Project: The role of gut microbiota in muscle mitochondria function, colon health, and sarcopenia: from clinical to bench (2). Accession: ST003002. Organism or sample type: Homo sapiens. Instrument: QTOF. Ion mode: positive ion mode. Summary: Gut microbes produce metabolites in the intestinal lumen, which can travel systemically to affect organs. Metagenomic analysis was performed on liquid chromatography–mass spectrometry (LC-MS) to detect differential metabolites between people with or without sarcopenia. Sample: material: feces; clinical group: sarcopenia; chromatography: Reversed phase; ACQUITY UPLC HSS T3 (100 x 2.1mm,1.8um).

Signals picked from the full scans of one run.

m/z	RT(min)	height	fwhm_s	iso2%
322.273	8.93	3.1e2	2	-
95.085	8.94	4.2e2	16	-
285.221	8.94	7.5e2	5	-
339.272	8.94	4.5e2	2	-
189.163	8.94	4.2e2	4	-
207.159	8.94	2.7e2	5	-
338.269	8.95	1.1e3	5	-
502.290	8.95	3.7e2	3	-
477.319	8.95	2.6e2	5	-
81.070	8.96	4.5e2	23	-
359.198	8.96	3.5e2	3	-
480.308	8.97	7.9e2	5	-
570.456	8.98	3.3e2	8	-
229.141	8.99	3.9e2	18	-
321.241	8.99	6.5e2	26	-
367.284	9.00	8.5e2	7	-
282.279	9.00	4.1e2	3	-
332.280	9.01	3.1e2	6	-
389.266	9.02	5.1e2	8	-
311.221	9.02	3.0e2	12	-
517.349	9.03	3.4e2	6	-
438.298	9.04	5.4e2	3	-
305.247	9.04	9.3e2	4	-
356.258	9.04	5.1e2	2	-
526.430	9.04	3.1e2	4	-
452.321	9.06	5.5e2	10	-
205.157	9.06	3.4e2	2	-
409.346	9.07	7.3e2	4	-
457.280	9.08	3.3e2	14	-
357.203	9.09	4.1e2	2	-
279.232	9.10	1.5e3	70	-
89.059	9.10	3.3e2	20	-
552.272	9.12	6.7e2	2	-
553.279	9.13	8.9e2	3	-
322.274	9.13	4.5e2	2	-
311.258	9.14	4.6e2	16	-
277.215	9.14	3.7e2	4	-
517.316	9.14	3.3e2	3	-
373.274	9.16	8.7e2	4	-
499.375	9.17	7.8e2	5	-
345.241	9.17	3.4e2	4	-
482.406	9.17	2.7e2	4	-
305.247	9.18	2.8e2	2	-
570.455	9.19	2.8e2	3	-
599.408	9.19	2.7e2	3	-
80.948	9.21	3.5e2	6	-
358.368	9.24	3.7e2	5	-
570.915	9.24	3.2e2	15	-
461.361	9.24	1.1e3	7	-
165.091	9.24	7.8e2	10	-
320.228	9.24	3.2e2	8	-
426.344	9.25	9.2e2	11	-
207.158	9.25	4.1e2	10	-
277.215	9.25	3.3e2	2	-
477.318	9.26	4.7e2	4	-
515.334	9.26	3.3e2	4	-
351.250	9.27	1.1e3	6	-
517.331	9.27	9.9e2	3	-
362.266	9.27	6.3e2	3	-
789.561	9.27	5.9e2	2	-
505.349	9.27	5.8e2	5	-
322.273	9.27	5.6e2	4	-
547.359	9.27	5.3e2	4	-
549.374	9.27	5.1e2	3	-
594.507	9.27	4.9e2	3	-
519.328	9.27	4.2e2	3	-
521.344	9.27	3.6e2	3	-
475.302	9.27	3.4e2	4	-
592.492	9.27	3.3e2	5	-
475.341	9.27	3.0e2	5	-
95.085	9.27	2.8e2	5	-
595.348	9.27	2.8e2	9	-
614.482	9.27	2.6e2	3	-
473.324	9.27	2.5e2	3	-
503.333	9.28	1.1e3	4	-
531.365	9.28	8.5e2	3	-
359.294	9.28	8.2e2	4	-
575.391	9.28	6.5e2	4	-
529.348	9.28	5.5e2	6	-
573.375	9.28	4.2e2	3	-
485.322	9.28	3.6e2	7	-
647.447	9.28	3.2e2	2	-
455.313	9.28	4.3e2	2	-
545.344	9.29	3.3e2	3	-
351.214	9.29	3.1e2	15	-
433.292	9.30	4.0e2	3	-
570.456	9.30	2.6e2	4	-
298.274	9.31	3.9e2	2	-
694.140	9.31	2.8e2	6	-
281.173	9.33	2.8e2	2	-
409.199	9.33	3.5e2	2	-
295.227	9.34	7.4e2	5	-
277.215	9.34	5.3e2	5	-
482.406	9.34	3.4e2	5	-
142.977	9.34	3.2e2	7	-
405.299	9.35	9.7e2	4	-
422.327	9.35	5.4e2	3	-
581.275	9.36	1.2e3	4	-
427.281	9.36	1.1e3	4	-
532.337	9.37	6.0e2	5	-
186.119	9.37	3.2e2	7	-
570.457	9.38	2.9e2	4	-
457.330	9.39	1.0e3	4	-
439.320	9.39	8.2e2	4	-
484.342	9.39	6.0e2	3	-
342.301	9.40	5.4e2	3	-
403.285	9.41	3.3e2	3	-
526.430	9.41	3.2e2	20	-
443.276	9.42	3.9e2	2	-
481.292	9.42	3.6e2	4	-
89.059	9.43	3.3e2	4	-
205.143	9.44	8.4e2	80	-
262.981	9.44	3.0e2	6	-
104.993	9.45	7.5e2	23	-
317.248	9.45	3.7e2	3	-
439.357	9.47	1.0e3	3	-
598.154	9.47	3.8e2	2	-
207.158	9.47	3.5e2	3	-
223.169	9.48	1.1e3	5	-
163.133	9.48	5.3e2	26	-
539.229	9.48	3.5e2	2	-
395.277	9.49	3.6e2	3	-
89.059	9.49	2.8e2	4	-
425.341	9.50	1.0e3	4	-
502.358	9.50	5.9e2	6	-
444.355	9.50	5.0e2	9	-
570.915	9.50	3.2e2	13	-
229.141	9.51	3.4e2	24	-
455.276	9.51	3.0e2	3	-
445.330	9.53	4.1e2	28	-
415.284	9.53	2.8e2	3	-
80.948	9.54	4.1e2	24	-
321.241	9.54	3.3e2	5	-
459.346	9.55	4.3e2	16	-
479.373	9.55	3.2e2	3	-
279.159	9.56	6.1e2	5	-
419.278	9.56	2.7e2	4	-
601.420	9.56	2.6e2	2	-
301.141	9.57	1.0e3	4	-
529.889	9.57	6.3e2	72	-
413.304	9.57	3.6e2	4	-
149.023	9.58	9.5e2	5	-
499.338	9.58	3.6e2	6	-
441.261	9.58	3.3e2	8	-
441.335	9.59	5.6e2	9	-
457.291	9.59	5.5e2	9	-
417.299	9.59	4.5e2	13	-
338.316	9.60	7.7e2	7	-
341.208	9.60	4.8e2	3	-
452.334	9.60	4.4e2	2	-
333.204	9.62	3.0e2	5	-
363.214	9.63	9.8e2	3	-
277.180	9.63	6.4e2	3	-
499.375	9.63	6.3e2	5	-
395.276	9.63	6.0e2	3	-
358.258	9.63	4.1e2	2	-
314.269	9.63	3.5e2	3	-
309.206	9.63	8.7e2	5	-
341.232	9.63	5.6e2	3	-
207.159	9.63	3.2e2	9	-
482.405	9.63	3.1e2	15	-
107.967	9.64	6.6e2	24	-
158.964	9.65	3.4e2	10	-
281.247	9.66	4.0e2	4	-
385.345	9.66	3.3e2	6	-
353.266	9.68	1.4e3	3	-
81.070	9.68	2.8e2	6	-
419.279	9.68	2.6e2	3	-
311.295	9.68	3.0e2	2	-
527.228	9.70	4.2e2	3	-
471.307	9.70	2.7e2	7	-
501.318	9.71	5.1e2	33	-
532.367	9.71	3.8e2	6	-
606.508	9.71	3.3e2	8	-
575.390	9.72	5.7e2	8	-
603.422	9.72	2.7e2	5	-
441.333	9.72	2.6e2	2	-
371.257	9.73	1.3e3	4	-
393.239	9.73	8.3e2	2	-
471.346	9.73	7.2e2	3	-
510.223	9.73	4.3e2	8	-
506.353	9.73	3.4e2	5	-
457.329	9.73	5.4e2	3	-
869.623	9.73	4.2e2	2	-
697.536	9.74	1.4e3	5	-
341.283	9.74	1.0e3	3	-
342.300	9.75	9.6e2	3	-
587.435	9.75	7.0e2	2	-
540.399	9.75	5.1e2	3	-
357.279	9.75	3.0e2	4	-
95.085	9.75	2.8e2	3	-
264.268	9.76	1.1e3	4	-
306.278	9.76	5.3e2	3	-
546.353	9.76	4.1e2	3	-
524.371	9.76	3.4e2	3	-
479.276	9.76	3.0e2	2	-
897.488	9.77	9.1e2	4	-
515.320	9.77	7.6e2	3	-
547.357	9.77	4.7e2	6	-
577.405	9.77	3.8e2	8	-
